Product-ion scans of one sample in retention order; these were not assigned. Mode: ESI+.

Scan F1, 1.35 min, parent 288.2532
strong (>30%): 102.0916 288.2528
medium (5-30%): 202.1801 62.0607 69.0704 85.0652

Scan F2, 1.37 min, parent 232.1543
strong (>30%): 114.0915
medium (5-30%): 214.1436 132.1018 55.0549 96.0811
weak (<5%): 115.0947 101.0599

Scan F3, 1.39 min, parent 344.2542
strong (>30%): 114.0915 227.1752
medium (5-30%): 131.1179 228.1593 326.2434 327.2257 244.2016 89.0601
weak (<5%): 96.0810

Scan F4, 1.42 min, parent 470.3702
strong (>30%): 114.0915 227.1751 357.2859 209.1646 340.2587 470.3698 244.2020 322.2484
medium (5-30%): 453.3441 226.1912 452.3590 131.1178 96.0811 339.2753 228.1593 113.1073 358.2887 228.1790

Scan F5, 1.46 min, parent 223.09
strong (>30%): 62.0191
medium (5-30%): 71.9299 84.0562 55.9351 90.9481 178.9455 61.0113 105.9175 151.9587 150.9513 72.9376 118.9249 177.9563 155.9746 134.9562
weak (<5%): 196.9566 136.9352

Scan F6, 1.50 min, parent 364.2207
strong (>30%): 364.2201 346.2095
medium (5-30%): 347.2131

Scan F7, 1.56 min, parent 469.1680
strong (>30%): 232.0705 469.1682
medium (5-30%): 438.1524 113.0213 185.0412 259.0786 233.0766 201.0372 275.0881 203.0534 439.1573 114.0914
weak (<5%): 157.0474

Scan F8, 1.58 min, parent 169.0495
strong (>30%): 141.0545 169.0495 109.0287
medium (5-30%): 126.0312 134.9198 111.0442 142.0579 61.0113 79.0218 81.0340
weak (<5%): 152.9300 150.9513

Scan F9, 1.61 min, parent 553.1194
strong (>30%): 239.0545 153.0180
medium (5-30%): 507.5173 475.3347 127.0391 171.0271 224.0327 162.0251

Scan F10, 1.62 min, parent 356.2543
strong (>30%): 114.0915
medium (5-30%): 208.1331 227.1751 85.0652 131.1178 113.0599 96.0811 244.2016 190.1226

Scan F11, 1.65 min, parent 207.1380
strong (>30%): 95.0859 123.0805 149.0960
medium (5-30%): 207.1377 119.0857 189.1272 161.1323 107.0857 147.1168 121.1013 67.0549 165.1274 85.0653 123.1168 105.0702 93.0703 147.0802 137.0962 133.1011 96.0891 124.0838 184.9687 171.1167
weak (<5%): 85.0288 109.0650 109.1013 174.1043 83.0496 163.1117

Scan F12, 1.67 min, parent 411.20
strong (>30%): 411.1981
weak (<5%): 153.0182 180.0770 383.1898 303.3454

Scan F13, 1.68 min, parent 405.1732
strong (>30%): 405.1731
medium (5-30%): 63.9065 273.1305
weak (<5%): 292.6784 332.0265

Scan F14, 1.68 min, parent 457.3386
strong (>30%): 114.0915 227.1752
medium (5-30%): 228.1593 244.2017 439.3286 340.2598 131.1178 63.9168 96.0812 357.2872 440.3117 209.1653 327.2281 226.1914
weak (<5%): 195.1490

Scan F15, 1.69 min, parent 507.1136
strong (>30%): 193.0495 153.0179
medium (5-30%): 194.0534 171.0286
weak (<5%): 89.0600 137.0595 127.0389

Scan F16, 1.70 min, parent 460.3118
strong (>30%): 89.0601 133.0858
medium (5-30%): 205.0477

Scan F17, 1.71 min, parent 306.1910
strong (>30%): 63.9569 246.9392 228.9279
medium (5-30%): 61.0112 139.0391 263.9398 230.9076 153.0183 245.9313 175.1075 51.9019

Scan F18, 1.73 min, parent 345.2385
strong (>30%): 114.0915 228.1592
medium (5-30%): 327.2274 132.1019 245.1857 227.1750 96.0811
weak (<5%): 115.0948 229.1622

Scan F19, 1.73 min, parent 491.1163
strong (>30%): 205.0471
medium (5-30%): 491.1138 176.0441 153.0179 206.0505

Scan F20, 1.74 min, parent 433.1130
strong (>30%): 153.0181 245.0808
medium (5-30%): 217.0857 89.0601 189.0911 153.0533 191.0699
weak (<5%): 133.0858 154.0218

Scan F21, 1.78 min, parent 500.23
strong (>30%): 263.1216 262.1183
medium (5-30%): 264.1236 153.0179 431.1640 246.0949 317.0838 245.0918

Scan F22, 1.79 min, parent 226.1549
strong (>30%): 100.0508
medium (5-30%): 158.0923 69.0705 140.0817 181.0497

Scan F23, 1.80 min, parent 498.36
strong (>30%): 262.1184 114.0915
medium (5-30%): 263.1217 227.1750 430.1611 245.0920
weak (<5%): 228.1592 244.2018

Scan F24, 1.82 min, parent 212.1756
strong (>30%): 212.1755 126.1026 60.0563 144.1129 107.0856
medium (5-30%): 69.0704 93.0702 119.0606 88.0761 94.0654 109.1013 84.0560 195.0910 194.1649 79.0546 70.0656 97.0652
weak (<5%): 119.0491

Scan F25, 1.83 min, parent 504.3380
strong (>30%): 89.0601 133.0858
weak (<5%): 87.0443

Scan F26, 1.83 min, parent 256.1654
strong (>30%): 170.0923 188.1028
medium (5-30%): 69.0704 256.1653 128.0819 171.0961 110.0715

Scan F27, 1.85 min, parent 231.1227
strong (>30%): 83.0860 111.0807
medium (5-30%): 175.0965 157.0859 55.0550 57.0342 69.0705 139.0753 129.0912 231.1220
weak (<5%): 84.0893 93.0703 95.0860

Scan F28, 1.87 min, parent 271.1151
strong (>30%): 271.1153
medium (5-30%): 215.0760 114.0913 83.9089 127.9108 135.8947

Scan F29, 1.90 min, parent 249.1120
strong (>30%): 249.1119 159.0803 187.0752 204.0780 131.0855 189.0909
medium (5-30%): 161.0959 231.1013 129.0699 171.0804 157.0647 216.0778 199.0750 173.0597 170.0722 145.0648 143.0854 160.0835 205.0844 144.0567 188.0792 175.0756 128.0619 219.1014 221.1166 141.0693 198.0673 203.0695
weak (<5%): 169.0760 174.0668 218.0938 133.0649 172.0520 146.0730 153.0694 221.0806

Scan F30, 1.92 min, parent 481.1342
strong (>30%): 193.0859 153.0181 211.0963
medium (5-30%): 149.0597 177.0546 275.0911 209.0808 262.1183 167.0702 181.0856 247.0964 179.0700 85.0289 133.0645 151.0752 165.0910 153.0909
weak (<5%): 191.0701 154.0214 121.0653 163.0387 255.0494 105.0700 192.0777

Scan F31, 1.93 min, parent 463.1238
strong (>30%): 153.0182 446.2625
medium (5-30%): 275.0913 247.0964 221.0802 232.0729 154.0212
weak (<5%): 293.1033

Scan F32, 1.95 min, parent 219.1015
strong (>30%): 189.0909 219.1011 174.0673 201.0909 159.0801 131.0855
medium (5-30%): 192.9618 157.0648 169.0644 134.9561 141.0697 186.0674 175.0755 129.0700 150.9510 64.0401 190.0939 152.9664 64.0438 170.0715 191.1062 158.0720 159.0063 157.0102

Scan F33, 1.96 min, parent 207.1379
strong (>30%): 95.0859 123.0805 149.0959
medium (5-30%): 119.0855 207.1378 161.1322 189.1271 121.1012 107.0857 147.1168 184.9696 105.0701 165.1274 85.0652 123.1167 67.0548 85.0288 147.0802 133.1012 93.0704 137.0958 161.0595 161.0961 83.0495 151.1484 69.0341
weak (<5%): 150.0995 109.0651 109.1014 151.0755 124.0845 171.1170 81.0703 121.0649 149.0237

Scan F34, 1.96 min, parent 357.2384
strong (>30%): 114.0915
medium (5-30%): 228.1593 85.0652 208.1331 113.0599 132.1019 96.0811 190.1227 245.1857 227.1755
weak (<5%): 207.1489

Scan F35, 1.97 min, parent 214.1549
strong (>30%): 168.1494 100.0872 69.0704
medium (5-30%): 114.0914 146.0923 128.0819 88.0761 214.1548 58.0657 60.0563 95.0857 128.1178 169.1527 167.0706
weak (<5%): 84.0813 55.9349

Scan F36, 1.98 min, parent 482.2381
strong (>30%): 193.0858 211.0963
medium (5-30%): 167.0701 262.1185 194.0892 177.0546 212.1000 165.0912 105.0701 149.0598
weak (<5%): 209.0807 133.0649 179.0701 151.0751 137.0595 163.0390

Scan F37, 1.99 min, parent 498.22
strong (>30%): 262.1184 430.1606 153.0181
medium (5-30%): 431.1634 263.1215 220.0970

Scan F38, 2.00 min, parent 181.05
strong (>30%): 181.0493
medium (5-30%): 171.0650 65.0392 153.0546 85.0289 110.0364 125.0599
weak (<5%): 67.0548 97.0651 93.0338 142.0260 111.0445 138.0311 82.0418 121.1012 84.9601 95.0497 174.9849 69.0341 157.0108 148.0519 79.0548 108.0205 172.0681 121.0649 93.0700 107.0856 61.0112 163.1114 135.1169

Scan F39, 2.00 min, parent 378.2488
strong (>30%): 153.1272 135.1167
medium (5-30%): 97.0651 107.0858 171.1382
weak (<5%): 95.0858 93.0701

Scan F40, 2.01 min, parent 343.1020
strong (>30%): 181.0494
medium (5-30%): 191.0337 81.0340 140.0466 85.0288 155.0702 182.0527 109.0287 69.0341 123.0440

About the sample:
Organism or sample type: Euphorbiaceae
Mass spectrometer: Q-Exactive Plus
Preparation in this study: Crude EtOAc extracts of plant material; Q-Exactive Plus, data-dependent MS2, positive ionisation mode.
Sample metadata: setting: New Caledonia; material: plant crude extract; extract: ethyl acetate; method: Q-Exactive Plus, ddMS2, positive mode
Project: New Caledonian Euphorbiaceae part1
Keywords: euphorbiaceae, new-caledonia
